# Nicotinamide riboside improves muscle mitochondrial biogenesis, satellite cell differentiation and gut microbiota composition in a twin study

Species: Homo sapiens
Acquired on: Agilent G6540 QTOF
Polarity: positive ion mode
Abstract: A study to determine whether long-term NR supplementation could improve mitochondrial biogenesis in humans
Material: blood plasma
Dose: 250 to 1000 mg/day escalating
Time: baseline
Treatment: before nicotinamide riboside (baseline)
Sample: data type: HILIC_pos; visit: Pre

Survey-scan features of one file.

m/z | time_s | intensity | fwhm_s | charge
266.161 | 31 | 3.9e4 | 2 | 1
249.134 | 31 | 3.3e4 | 2 | -
316.120 | 31 | 1.7e4 | 2 | 1
136.112 | 31 | 7.5e3 | 12 | -
322.185 | 31 | 4.3e3 | 2 | -
216.196 | 31 | 3.9e3 | 2 | -
358.133 | 31 | 3.7e3 | 2 | -
309.091 | 32 | 5.0e4 | 2 | 1
240.159 | 32 | 1.2e4 | 2 | -
354.100 | 32 | 8.1e3 | 2 | -
301.119 | 32 | 5.1e3 | 4 | -
547.219 | 32 | 5.1e3 | 2 | -
153.128 | 32 | 3.7e3 | 4 | -
357.279 | 32 | 1.3e4 | 2 | -
318.134 | 32 | 9.5e3 | 2 | -
277.097 | 32 | 7.3e3 | 2 | -
396.224 | 32 | 5.2e3 | 2 | 1
195.088 | 33 | 2.7e4 | 2 | -
307.202 | 33 | 9.0e3 | 2 | -
338.181 | 33 | 8.9e3 | 2 | 1
289.119 | 33 | 6.3e3 | 2 | -
211.144 | 33 | 3.9e3 | 3 | -
193.144 | 33 | 3.3e3 | 2 | -
205.098 | 33 | 2.9e3 | 2 | -
198.053 | 33 | 3.6e4 | 2 | -
181.027 | 33 | 2.2e4 | 2 | -
378.112 | 33 | 1.2e4 | 2 | 1
363.217 | 33 | 8.8e3 | 2 | -
370.208 | 33 | 7.1e3 | 2 | -
197.129 | 33 | 6.1e3 | 2 | -
225.064 | 33 | 5.1e3 | 2 | -
593.333 | 34 | 8.1e3 | 2 | 1
597.365 | 35 | 2.6e4 | 2 | 1
595.349 | 35 | 1.5e4 | 2 | 1
294.110 | 35 | 3.5e3 | 2 | -
114.092 | 35 | 3.2e6 | 2 | 1
227.176 | 35 | 4.0e5 | 2 | -
79.054 | 35 | 6.5e3 | 2 | -
96.081 | 35 | 5.5e3 | 2 | -
69.070 | 35 | 5.1e3 | 2 | -
442.160 | 35 | 3.7e3 | 2 | 1
214.090 | 36 | 7.4e3 | 2 | -
210.222 | 36 | 6.0e3 | 2 | -
776.538 | 36 | 4.3e3 | 2 | 1
325.085 | 36 | 4.0e3 | 4 | -
583.255 | 37 | 3.8e4 | 2 | -
158.118 | 37 | 1.4e4 | 2 | -
140.107 | 37 | 3.5e3 | 2 | -
333.145 | 37 | 1.9e4 | 4 | 1
284.171 | 37 | 1.3e4 | 2 | -
267.145 | 37 | 1.1e4 | 2 | -
132.102 | 37 | 4.0e3 | 3 | -
460.275 | 38 | 1.8e4 | 2 | 1
146.980 | 38 | 4.6e3 | 5 | -
631.237 | 38 | 2.7e3 | 2 | -
665.246 | 38 | 3.0e4 | 4 | 1
584.261 | 38 | 2.2e4 | 4 | -
166.159 | 38 | 1.0e4 | 2 | -
144.102 | 38 | 9.5e3 | 2 | -
586.273 | 38 | 6.3e3 | 3 | 1
184.206 | 38 | 3.3e3 | 3 | -
874.668 | 39 | 9.3e3 | 2 | 1
872.652 | 39 | 7.0e3 | 2 | 1
876.683 | 39 | 6.7e3 | 2 | 1
181.072 | 39 | 6.4e3 | 4 | -
878.697 | 39 | 5.3e3 | 2 | 1
902.698 | 39 | 2.5e3 | 2 | 1
818.607 | 40 | 2.2e5 | 2 | 1
790.577 | 40 | 1.5e5 | 2 | 1
816.592 | 40 | 7.4e4 | 2 | 1
100.076 | 40 | 4.5e4 | 2 | -
854.570 | 40 | 4.3e4 | 2 | 1
856.583 | 40 | 2.3e4 | 2 | 1
846.635 | 40 | 1.9e4 | 4 | 1
848.650 | 40 | 1.7e4 | 2 | -
850.667 | 40 | 1.4e4 | 2 | 1
862.631 | 40 | 1.0e4 | 2 | 1
228.233 | 40 | 9.7e3 | 3 | 1
844.621 | 40 | 9.2e3 | 2 | 1
878.569 | 40 | 4.8e3 | 2 | -
842.604 | 40 | 4.1e3 | 2 | -
815.573 | 40 | 2.5e3 | 3 | -
834.604 | 40 | 1.0e6 | 2 | 1
794.608 | 40 | 5.1e5 | 2 | 1
766.577 | 40 | 4.0e5 | 2 | 1
832.588 | 40 | 3.9e5 | 2 | 1
792.592 | 40 | 3.2e5 | 2 | 1
830.572 | 40 | 9.6e4 | 2 | 1
130.159 | 40 | 5.4e4 | 2 | -
764.561 | 40 | 3.6e4 | 2 | 1
860.616 | 40 | 1.2e4 | 2 | 1
858.599 | 40 | 1.1e4 | 2 | 1
828.555 | 40 | 6.3e3 | 2 | 1
170.154 | 40 | 5.5e3 | 2 | -
806.572 | 41 | 3.5e6 | 2 | 1
808.586 | 41 | 1.5e6 | 2 | 1
810.603 | 41 | 1.2e6 | 3 | 1
768.591 | 41 | 2.2e5 | 2 | 1
804.557 | 41 | 8.4e4 | 2 | 1
1576.168 | 41 | 2.2e4 | 2 | -
1550.152 | 41 | 1.3e4 | 2 | 1
782.571 | 41 | 2.6e6 | 2 | 1
784.585 | 41 | 1.8e6 | 3 | 1
786.601 | 41 | 1.6e6 | 3 | 1
780.556 | 41 | 4.5e5 | 2 | 1
1564.135 | 41 | 1.3e5 | 2 | 1
1590.151 | 41 | 1.2e5 | 2 | 1
742.576 | 41 | 6.5e4 | 2 | 1
426.358 | 41 | 3.2e4 | 2 | 1
778.540 | 41 | 2.3e4 | 4 | 1
1562.120 | 41 | 2.1e4 | 2 | 1
428.373 | 41 | 6.6e3 | 2 | -
1524.138 | 41 | 5.3e3 | 2 | 1
758.571 | 42 | 6.1e6 | 3 | 1
1516.135 | 42 | 3.0e5 | 2 | 1
1542.147 | 42 | 2.2e5 | 2 | 1
1540.133 | 42 | 1.6e5 | 2 | 1
772.586 | 42 | 8.9e4 | 2 | 1
1538.116 | 42 | 3.2e4 | 2 | 1
184.074 | 42 | 3.0e4 | 4 | 1
754.539 | 42 | 2.4e4 | 2 | 1
424.343 | 42 | 1.5e4 | 2 | 1
1531.145 | 42 | 9.3e3 | 4 | -
718.572 | 42 | 6.1e3 | 4 | 1
1527.146 | 42 | 5.9e3 | 2 | -
1556.154 | 42 | 5.1e3 | 4 | 1
125.000 | 42 | 4.9e3 | 4 | -
716.559 | 42 | 4.3e3 | 2 | 1
1500.130 | 42 | 3.1e3 | 2 | -
756.555 | 43 | 3.4e5 | 2 | 1
732.555 | 43 | 2.0e5 | 2 | 1
730.539 | 43 | 1.1e5 | 2 | 1
195.123 | 43 | 3.9e4 | 3 | 1
1514.116 | 43 | 3.2e4 | 2 | 1
400.342 | 43 | 2.5e4 | 2 | 1
1490.114 | 43 | 2.1e4 | 2 | 1
398.327 | 43 | 1.7e4 | 2 | 1
1488.102 | 43 | 1.1e4 | 2 | 1
212.149 | 43 | 6.0e3 | 4 | -
1512.109 | 43 | 5.6e3 | 2 | 1
123.055 | 43 | 4.0e3 | 4 | -
422.326 | 43 | 3.6e3 | 3 | -
370.296 | 43 | 8.3e4 | 2 | 1
185.129 | 43 | 3.0e4 | 2 | 1
372.311 | 43 | 2.5e4 | 2 | 1
706.538 | 43 | 2.3e4 | 2 | 1
358.295 | 43 | 2.2e4 | 2 | 1
704.523 | 43 | 1.0e4 | 2 | 1
394.295 | 43 | 6.0e3 | 2 | -
678.507 | 43 | 4.7e3 | 2 | 1
396.310 | 43 | 4.2e3 | 2 | -
416.317 | 43 | 3.7e3 | 2 | -
585.272 | 44 | 1.1e5 | 2 | 1
368.280 | 44 | 4.0e4 | 3 | 1
1342.835 | 44 | 2.2e4 | 2 | 1
750.544 | 44 | 1.5e4 | 2 | 1
724.527 | 44 | 9.2e3 | 3 | 1
151.096 | 44 | 8.9e3 | 2 | -
392.280 | 44 | 8.3e3 | 2 | 1
1366.835 | 44 | 7.1e3 | 2 | 1
1370.862 | 44 | 6.7e3 | 2 | 1
583.255 | 44 | 4.4e3 | 2 | 1
168.123 | 44 | 3.8e3 | 2 | -
1390.834 | 44 | 3.7e3 | 2 | -
581.241 | 44 | 3.3e3 | 2 | -
1509.111 | 44 | 2.9e3 | 2 | 1
1392.846 | 44 | 2.8e3 | 2 | -
184.170 | 44 | 2.3e4 | 2 | -
114.091 | 44 | 1.3e4 | 8 | -
414.336 | 44 | 7.9e3 | 2 | 1
174.149 | 44 | 4.3e3 | 2 | -
726.541 | 44 | 4.0e3 | 2 | -
128.107 | 44 | 3.2e3 | 2 | -
142.158 | 44 | 3.1e3 | 2 | -
206.139 | 44 | 2.8e3 | 2 | -
802.596 | 44 | 2.7e3 | 4 | 1
722.513 | 44 | 2.7e3 | 2 | -
344.280 | 45 | 6.4e4 | 2 | 1
356.280 | 45 | 1.6e4 | 3 | 1
764.525 | 45 | 1.3e4 | 2 | 1
366.264 | 45 | 1.1e4 | 3 | 1
771.601 | 45 | 3.2e3 | 4 | -
342.264 | 46 | 8.3e4 | 3 | 1
774.570 | 46 | 1.8e4 | 4 | 1
776.578 | 46 | 1.4e4 | 2 | 1
136.112 | 46 | 3.6e3 | 16 | -
796.529 | 46 | 3.3e3 | 6 | -
300.290 | 46 | 2.7e3 | 2 | -
138.127 | 46 | 5.7e3 | 2 | -
740.523 | 46 | 5.2e3 | 3 | 1
330.264 | 47 | 5.9e3 | 4 | -
663.453 | 47 | 2.9e3 | 20 | 1
480.314 | 47 | 2.6e3 | 3 | 1
340.249 | 48 | 8.8e3 | 4 | 1
394.353 | 48 | 4.6e3 | 155 | -
284.295 | 48 | 3.3e3 | 19 | -
338.342 | 49 | 1.1e4 | 34 | -
158.154 | 49 | 3.4e3 | 18 | -
316.249 | 49 | 2.0e5 | 4 | 1
328.249 | 49 | 4.3e4 | 4 | 1
